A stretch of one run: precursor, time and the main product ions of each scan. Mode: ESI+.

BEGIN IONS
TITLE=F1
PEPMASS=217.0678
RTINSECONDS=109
55.9349 125
57.9227 136
70.9586 76
72.9371 999
73.9367 79
84.0792 132
88.9682 157
90.9472 74
100.9391 74
111.9849 208
128.0408 88
129.9937 180
130.9978 148
131.9752 79
132.9580 261
142.9541 627
150.9680 395
155.9756 335
156.9782 153
156.9942 83
168.9788 104
169.9853 69
171.0240 67
173.9825 278
174.9922 79
175.9833 88
192.9750 81
193.0010 79
END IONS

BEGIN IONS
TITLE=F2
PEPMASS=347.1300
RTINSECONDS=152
57.0713 109
61.0292 59
79.0536 56
84.0814 59
85.0396 69
93.0706 60
99.0440 74
101.0564 62
109.0272 87
121.0659 108
127.0787 59
129.0175 50
135.0443 49
145.0491 77
147.1160 58
151.0405 58
151.1120 72
153.0503 53
159.0674 68
163.0992 59
169.0809 44
170.0963 60
185.1285 46
187.0441 49
209.0598 59
219.0874 58
292.2183 47
347.1310 999
END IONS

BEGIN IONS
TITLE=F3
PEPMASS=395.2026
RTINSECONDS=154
85.0277 49
86.0973 46
87.0439 46
99.0427 41
109.0985 31
110.0349 25
123.0423 78
139.0733 34
144.9571 26
155.0671 37
164.8436 27
169.0876 37
186.1673 37
198.0789 34
217.0473 40
227.0185 41
233.1531 49
261.1107 30
317.1080 36
335.0388 40
363.4214 49
393.1917 62
393.2620 38
395.2028 999
END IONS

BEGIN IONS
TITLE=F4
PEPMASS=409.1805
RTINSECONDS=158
74.0671 163
95.0875 136
110.0338 111
121.0674 119
135.0885 141
165.0499 94
196.0923 55
200.0524 89
211.1297 83
213.1602 83
245.0440 136
257.0439 166
258.0718 77
276.1155 66
331.8916 61
407.2119 86
409.1818 999
END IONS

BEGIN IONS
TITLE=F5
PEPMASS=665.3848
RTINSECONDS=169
95.0547 127
132.9852 119
148.9813 81
181.0116 89
223.1341 76
302.1797 65
330.1815 54
347.0909 157
375.0930 84
471.1069 68
502.3224 371
503.3366 303
504.3345 281
505.3609 235
505.4560 65
520.3215 57
527.2834 89
589.9347 76
663.3731 54
665.3903 999
END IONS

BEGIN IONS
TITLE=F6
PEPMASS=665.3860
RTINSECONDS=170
69.0677 78
98.0312 83
169.0453 102
179.0656 89
223.1299 96
265.1782 55
282.0666 102
313.2146 104
330.1849 92
344.3345 61
351.2459 65
352.2542 57
353.2644 52
365.0659 50
385.0808 44
403.2469 70
435.1412 52
501.3019 80
502.3327 204
503.3372 329
504.3322 118
505.3120 59
505.3495 70
519.0204 63
521.2380 57
548.9126 96
663.3661 102
665.3900 999
END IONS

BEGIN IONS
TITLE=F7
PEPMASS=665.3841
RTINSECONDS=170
183.1021 115
221.0777 118
223.1247 83
265.1704 110
281.9463 102
294.2087 102
321.1132 93
347.0885 80
353.2564 83
373.1975 77
391.2169 77
425.1167 80
471.2983 83
487.3020 72
493.2456 118
500.2976 115
502.3259 558
502.4901 80
503.3364 387
504.3350 379
514.3069 88
520.0463 102
599.2081 88
609.3405 75
611.0106 80
663.3704 171
663.4272 72
665.3869 999
END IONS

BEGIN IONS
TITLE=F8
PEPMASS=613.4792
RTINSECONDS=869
67.0541 95
68.0580 93
79.0534 107
81.0693 127
83.0862 102
95.0843 134
105.0695 148
109.0984 164
111.1169 95
121.1015 95
133.0996 91
136.1189 123
137.1328 182
145.1139 100
161.0249 141
163.1489 89
173.1225 123
211.1492 120
257.1912 93
275.2405 91
293.2301 132
308.2416 93
335.2602 102
337.2836 127
369.3238 100
383.3212 89
391.2888 89
613.4875 999
END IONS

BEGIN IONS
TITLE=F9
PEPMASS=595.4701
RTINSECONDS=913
60.0578 95
69.0695 102
70.0634 106
81.0689 115
89.0587 91
95.0853 95
105.0680 91
122.1058 117
125.0960 97
129.0945 108
131.0852 171
133.0999 210
147.1156 264
149.1329 104
159.1178 119
161.1327 100
176.1473 95
185.1322 100
187.1486 104
261.2202 128
265.1918 111
287.2002 134
288.2461 95
291.1880 93
297.2174 89
400.3040 97
539.4480 178
595.4713 999
END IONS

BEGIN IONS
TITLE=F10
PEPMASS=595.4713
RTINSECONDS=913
45.0330 131
69.0687 164
77.0386 119
81.0713 121
95.0847 245
107.0875 119
110.1047 144
111.1154 116
119.0853 172
121.1031 142
131.0852 233
133.0999 235
135.0837 121
145.1015 190
173.1319 293
175.1499 172
181.1054 101
187.1488 109
213.1658 109
215.1806 114
285.2212 104
315.3433 104
396.3069 119
430.3309 104
539.4453 144
540.4493 104
577.4026 129
595.4767 999
END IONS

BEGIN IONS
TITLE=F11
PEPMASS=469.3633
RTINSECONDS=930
59.0602 73
89.0587 68
99.0601 78
123.1060 99
133.0848 135
203.0043 71
204.0127 73
216.9185 66
227.1439 52
270.2452 45
330.1733 113
332.9736 54
378.3859 68
433.3571 40
434.3677 43
469.3663 999
END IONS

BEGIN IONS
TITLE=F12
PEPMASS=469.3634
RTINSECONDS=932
69.0736 42
83.0838 37
85.1021 43
99.1224 31
212.2019 40
254.8431 47
287.0044 27
329.1747 56
357.8391 21
433.3724 53
469.3651 999
END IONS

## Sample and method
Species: Nepenthes x ventrata
Mass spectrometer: Bruker Daltonics maXis series
Material: leaf blade
Extract: non-polar (MTBE)
Method: diluted 1:10 injection, positive mode
Treatment: untreated (no prey)
Time: 72 h
Project: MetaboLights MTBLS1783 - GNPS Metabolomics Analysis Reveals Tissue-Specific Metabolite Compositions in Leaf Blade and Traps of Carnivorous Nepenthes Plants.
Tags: GNPS Metabolomics MetaboLights
Accession: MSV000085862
